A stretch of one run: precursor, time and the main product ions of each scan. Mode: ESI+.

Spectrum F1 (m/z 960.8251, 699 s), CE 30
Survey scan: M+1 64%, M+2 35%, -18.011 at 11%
major [over 25%]: 92.078; 339.094; 496.552; 162.798; 327.937; 274.078; 102.128; 132.073.

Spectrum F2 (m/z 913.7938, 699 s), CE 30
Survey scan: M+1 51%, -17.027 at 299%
major [over 25%]: 92.078; 95.086; 184.074; 81.070; 883.999; 88.113; 762.888; 827.313; 192.982; 212.758.

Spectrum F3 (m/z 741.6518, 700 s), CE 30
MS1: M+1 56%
moderate [5 to 25%]: 57.071; 71.086; 222.780; 153.061. major [over 25%]: 59.061; 184.073; 610.230; 262.292.

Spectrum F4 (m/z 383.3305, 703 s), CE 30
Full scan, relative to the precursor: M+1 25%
moderate [5 to 25%]: 59.061; 95.086; 379.246; 348.716; 92.078; 229.744; 57.071. major [over 25%]: 383.330; 81.070.

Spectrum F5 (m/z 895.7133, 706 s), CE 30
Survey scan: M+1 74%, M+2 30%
major [over 25%]: 184.073; 339.093; 92.075; 88.113; 95.086; 311.062; 102.128; 344.050; 871.138; 219.900.

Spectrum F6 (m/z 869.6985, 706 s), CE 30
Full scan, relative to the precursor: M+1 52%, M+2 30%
moderate [5 to 25%]: 428.699; 210.214; 254.135; 131.914. major [over 25%]: 184.074; 92.077.

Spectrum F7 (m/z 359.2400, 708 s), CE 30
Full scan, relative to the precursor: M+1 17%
moderate [5 to 25%]: 92.079; 59.061; 182.012; 307.029; 352.371; 153.085; 223.839; 74.045; 58.975. major [over 25%]: 359.240.

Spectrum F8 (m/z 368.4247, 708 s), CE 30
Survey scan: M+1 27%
moderate [5 to 25%]: 71.086; 111.044; 81.071; 206.161; 134.893; 87.908; 124.132. major [over 25%]: 368.426; 129.055; 92.078.

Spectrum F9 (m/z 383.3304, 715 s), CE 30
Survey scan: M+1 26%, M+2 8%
moderate [5 to 25%]: 196.769. major [over 25%]: 383.329; 81.070; 59.061; 92.080; 302.672; 143.112.

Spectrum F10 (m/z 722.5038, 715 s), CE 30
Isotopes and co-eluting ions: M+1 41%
major [over 25%]: 89.060; 455.028; 281.703; 184.074; 147.889; 53.048.

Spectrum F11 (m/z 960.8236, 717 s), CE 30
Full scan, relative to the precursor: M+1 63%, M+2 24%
major [over 25%]: 92.077; 88.113; 401.733; 253.238; 476.898; 102.129; 527.217; 88.076; 435.986; 83.086.

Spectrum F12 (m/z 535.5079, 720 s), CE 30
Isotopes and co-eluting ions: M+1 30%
major [over 25%]: 57.071; 85.102; 71.086; 92.075; 92.080; 122.964; 521.217; 499.480; 434.245; 57.035.

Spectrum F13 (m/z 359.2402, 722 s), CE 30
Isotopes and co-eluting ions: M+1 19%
moderate [5 to 25%]: 277.940; 134.111; 59.061; 92.076; 106.055; 91.089; 112.897; 72.986; 55.963. major [over 25%]: 359.239.

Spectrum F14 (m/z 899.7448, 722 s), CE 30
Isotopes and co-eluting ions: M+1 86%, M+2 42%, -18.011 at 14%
moderate [5 to 25%]: 603.536; 289.026; 553.078; 85.102; 95.086; 381.855. major [over 25%]: 184.073.

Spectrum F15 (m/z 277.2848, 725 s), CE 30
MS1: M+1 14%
moderate [5 to 25%]: 177.018; 92.075; 195.989; 158.972. major [over 25%]: 146.154; 149.023; 132.138; 57.071; 176.983; 98.976.

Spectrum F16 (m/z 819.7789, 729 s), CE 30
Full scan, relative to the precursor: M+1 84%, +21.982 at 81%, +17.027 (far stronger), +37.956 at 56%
major [over 25%]: 57.071; 71.086; 184.074; 85.102; 92.079; 781.176; 630.929; 291.973; 478.977; 69.071.

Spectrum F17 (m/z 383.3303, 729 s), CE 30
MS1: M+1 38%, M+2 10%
moderate [5 to 25%]: 61.966. major [over 25%]: 383.330; 92.079; 204.972; 53.952; 59.061; 84.878.

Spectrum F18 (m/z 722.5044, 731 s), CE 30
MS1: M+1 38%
major [over 25%]: 92.077; 184.073; 89.060; 71.086; 581.255; 331.048; 448.323; 304.326; 57.071; 184.990.

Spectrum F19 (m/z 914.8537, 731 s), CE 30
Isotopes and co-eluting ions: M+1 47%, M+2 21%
major [over 25%]: 71.086; 753.861; 355.299; 388.147; 700.117; 160.132; 85.102.

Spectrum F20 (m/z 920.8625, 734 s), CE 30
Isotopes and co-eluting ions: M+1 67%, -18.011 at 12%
major [over 25%]: 95.086; 752.158; 83.086; 622.579; 81.071; 426.204; 97.101; 92.078; 785.439; 463.120.

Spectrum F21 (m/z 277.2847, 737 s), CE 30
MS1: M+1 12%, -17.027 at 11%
moderate [5 to 25%]: 98.976; 57.071; 195.990; 194.993; 158.973; 153.967. major [over 25%]: 146.154; 149.023; 132.138; 176.983.

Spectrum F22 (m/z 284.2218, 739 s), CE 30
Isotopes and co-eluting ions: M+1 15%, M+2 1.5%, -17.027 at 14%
major [over 25%]: 249.184; 284.220; 266.213; 69.071; 203.180; 97.101; 83.086; 198.964; 189.164; 71.086.

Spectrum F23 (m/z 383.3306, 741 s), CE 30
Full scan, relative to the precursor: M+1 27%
major [over 25%]: 383.330; 92.079; 59.061; 126.030; 152.050; 84.115; 81.070; 235.230; 113.102.

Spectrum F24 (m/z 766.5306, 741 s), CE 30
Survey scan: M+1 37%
moderate [5 to 25%]: 89.061; 370.372; 67.080. major [over 25%]: 102.128.

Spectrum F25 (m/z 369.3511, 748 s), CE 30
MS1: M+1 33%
major [over 25%]: 129.055; 369.350; 161.133; 59.061; 111.044; 95.086; 71.086; 149.133; 164.827; 57.071.

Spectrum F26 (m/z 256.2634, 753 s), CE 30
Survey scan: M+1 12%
major [over 25%]: 256.263; 59.061; 171.945; 140.105; 175.985; 58.066; 92.079; 197.076; 110.965; 57.071.

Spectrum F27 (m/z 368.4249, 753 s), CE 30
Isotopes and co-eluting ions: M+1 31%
moderate [5 to 25%]: 111.045; 249.857; 172.871. major [over 25%]: 368.424; 59.061; 129.055; 71.086.

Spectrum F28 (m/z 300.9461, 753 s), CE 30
moderate [5 to 25%]: 55.006. major [over 25%]: 240.232; 59.061; 102.092; 136.940.

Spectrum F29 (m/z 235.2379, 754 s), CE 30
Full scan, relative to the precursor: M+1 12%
minor [up to 5%]: 76.076. moderate [5 to 25%]: 119.126; 132.138. major [over 25%]: 118.123.

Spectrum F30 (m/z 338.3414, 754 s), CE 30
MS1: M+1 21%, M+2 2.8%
major [over 25%]: 97.102; 59.061; 83.086; 71.086; 92.080; 111.117; 338.340; 95.086; 99.919; 222.823.

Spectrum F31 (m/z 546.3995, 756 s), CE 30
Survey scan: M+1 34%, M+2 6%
major [over 25%]: 89.060; 59.061; 102.128; 202.969; 124.002; 136.940; 487.655; 115.126.

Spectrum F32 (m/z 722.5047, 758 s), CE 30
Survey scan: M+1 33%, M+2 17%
major [over 25%]: 89.060; 59.061; 554.799; 670.032; 92.079; 123.117; 520.872; 92.893; 72.083.

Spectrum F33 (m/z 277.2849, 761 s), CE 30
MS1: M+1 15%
moderate [5 to 25%]: 98.976; 59.061; 195.989; 147.157; 112.896; 158.972. major [over 25%]: 146.154; 132.138; 149.023; 176.983.

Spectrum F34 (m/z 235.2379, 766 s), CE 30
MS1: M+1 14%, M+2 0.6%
minor [up to 5%]: 76.076. moderate [5 to 25%]: 132.138; 119.126. major [over 25%]: 118.123.

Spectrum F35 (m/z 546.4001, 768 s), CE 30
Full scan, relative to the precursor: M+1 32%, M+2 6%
major [over 25%]: 59.061; 89.060; 102.128; 133.086; 136.940; 71.086; 103.127; 240.831; 227.771; 83.066.

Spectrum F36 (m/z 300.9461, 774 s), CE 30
moderate [5 to 25%]: 102.092; 92.076; 267.175; 153.967. major [over 25%]: 59.061; 240.231; 136.940.

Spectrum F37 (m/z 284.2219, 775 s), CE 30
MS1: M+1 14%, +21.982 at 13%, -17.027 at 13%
major [over 25%]: 249.186; 59.061; 92.077; 69.071; 284.221; 97.102; 251.158; 58.066.

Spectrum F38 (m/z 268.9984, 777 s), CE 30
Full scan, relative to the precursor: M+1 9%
moderate [5 to 25%]: 98.984; 210.007; 205.986; 140.105; 219.014; 251.203; 186.995. major [over 25%]: 59.061; 104.993; 102.128.

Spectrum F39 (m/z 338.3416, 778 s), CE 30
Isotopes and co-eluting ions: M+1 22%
major [over 25%]: 59.061; 69.071; 97.102; 338.339; 57.071; 128.132; 269.711; 277.987; 55.980.

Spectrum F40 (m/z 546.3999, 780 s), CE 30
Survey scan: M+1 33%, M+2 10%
major [over 25%]: 59.061; 136.940; 491.066; 71.086; 163.146; 111.911; 55.045; 106.927; 92.078.

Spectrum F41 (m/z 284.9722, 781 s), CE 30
major [over 25%]: 249.184; 59.061; 83.086; 69.071; 97.101; 154.120; 116.861.

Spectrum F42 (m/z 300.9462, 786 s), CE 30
moderate [5 to 25%]: 136.941; 102.092; 101.882; 50.929; 66.882. major [over 25%]: 59.061; 240.231.

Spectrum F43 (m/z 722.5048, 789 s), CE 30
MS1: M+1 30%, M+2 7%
major [over 25%]: 59.061; 89.060; 184.072; 657.057; 61.071.

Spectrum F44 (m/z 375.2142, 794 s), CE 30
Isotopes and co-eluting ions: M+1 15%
major [over 25%]: 59.061; 303.224; 199.129; 295.273; 164.816; 71.002.

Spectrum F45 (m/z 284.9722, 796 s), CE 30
major [over 25%]: 59.061; 120.967; 249.185; 95.086; 88.882; 176.010; 217.851; 57.071; 231.943.

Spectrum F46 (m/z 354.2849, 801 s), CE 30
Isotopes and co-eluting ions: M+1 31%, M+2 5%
moderate [5 to 25%]: 59.050; 114.050; 116.049. major [over 25%]: 103.076; 59.061; 92.078.

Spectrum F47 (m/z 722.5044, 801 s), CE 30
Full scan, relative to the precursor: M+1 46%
major [over 25%]: 89.060; 59.061; 643.046; 197.948; 543.585; 225.861; 350.859; 57.071.

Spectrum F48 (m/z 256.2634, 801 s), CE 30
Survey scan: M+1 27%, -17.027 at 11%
moderate [5 to 25%]: 176.982; 140.105; 57.071; 192.040; 73.066; 90.110. major [over 25%]: 59.061; 256.263; 58.066.

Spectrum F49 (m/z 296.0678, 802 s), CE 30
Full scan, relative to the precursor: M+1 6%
moderate [5 to 25%]: 132.007; 153.967. major [over 25%]: 59.061; 192.043; 174.031; 133.989; 175.015; 173.033; 133.005; 157.005.

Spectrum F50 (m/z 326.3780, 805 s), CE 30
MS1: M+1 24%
moderate [5 to 25%]: 100.112; 92.079; 104.992; 107.967; 86.097; 62.983; 80.949. major [over 25%]: 326.378; 268.263; 59.061.

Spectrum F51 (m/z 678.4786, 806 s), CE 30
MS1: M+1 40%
major [over 25%]: 89.060; 59.061; 184.074; 403.773; 164.899; 65.919.

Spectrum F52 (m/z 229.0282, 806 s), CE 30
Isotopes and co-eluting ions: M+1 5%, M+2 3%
major [over 25%]: 158.008; 160.007; 141.996; 139.997; 201.033; 182.008; 199.034; 184.006; 190.012; 140.981.

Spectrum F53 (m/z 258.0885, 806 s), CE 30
moderate [5 to 25%]: 157.004; 133.989. major [over 25%]: 98.976; 176.983; 192.041; 116.986; 158.973; 174.031; 59.061; 175.015.

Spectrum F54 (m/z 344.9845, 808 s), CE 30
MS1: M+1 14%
minor [up to 5%]: 81.043; 116.010; 80.948. moderate [5 to 25%]: 230.248; 262.981; 107.967; 240.232; 62.983. major [over 25%]: 104.993; 118.123.

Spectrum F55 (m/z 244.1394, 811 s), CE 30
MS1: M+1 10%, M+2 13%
moderate [5 to 25%]: 101.009; 62.982; 116.986. major [over 25%]: 164.921; 119.019; 98.976; 161.066; 160.045; 142.035; 104.992.

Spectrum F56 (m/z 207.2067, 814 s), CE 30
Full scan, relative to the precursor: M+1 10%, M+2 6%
minor [up to 5%]: 164.920; 62.061. moderate [5 to 25%]: 105.111. major [over 25%]: 104.107.

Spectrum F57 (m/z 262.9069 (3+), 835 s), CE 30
moderate [5 to 25%]: 146.153; 261.131; 124.937; 244.896; 160.779; 96.992. major [over 25%]: 164.930; 132.138; 142.948.

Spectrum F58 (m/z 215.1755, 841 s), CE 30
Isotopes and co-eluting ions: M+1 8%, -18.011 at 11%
major [over 25%]: 215.175; 114.091; 155.118; 88.113; 77.100; 66.009.

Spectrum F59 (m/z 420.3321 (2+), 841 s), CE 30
moderate [5 to 25%]: 120.278; 154.621; 69.513; 330.076; 168.844; 71.350; 106.114; 62.994. major [over 25%]: 171.138; 415.185.

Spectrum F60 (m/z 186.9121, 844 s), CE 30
major [over 25%]: 184.073; 86.097; 170.154; 186.912; 184.169; 142.948; 92.078; 125.107; 124.938; 104.992.

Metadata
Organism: Homo sapiens
MS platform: Thermo Q Exactive Orbitrap
This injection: genotype: IFITM3 overexpression; strain: THP1; material: cultured cells; chromatography: Reversed phase; ACQUITY UPLC HSS T3 (150 x 2.1mm,1.8um); group: THP1 Oe-IFITM3
Dataset: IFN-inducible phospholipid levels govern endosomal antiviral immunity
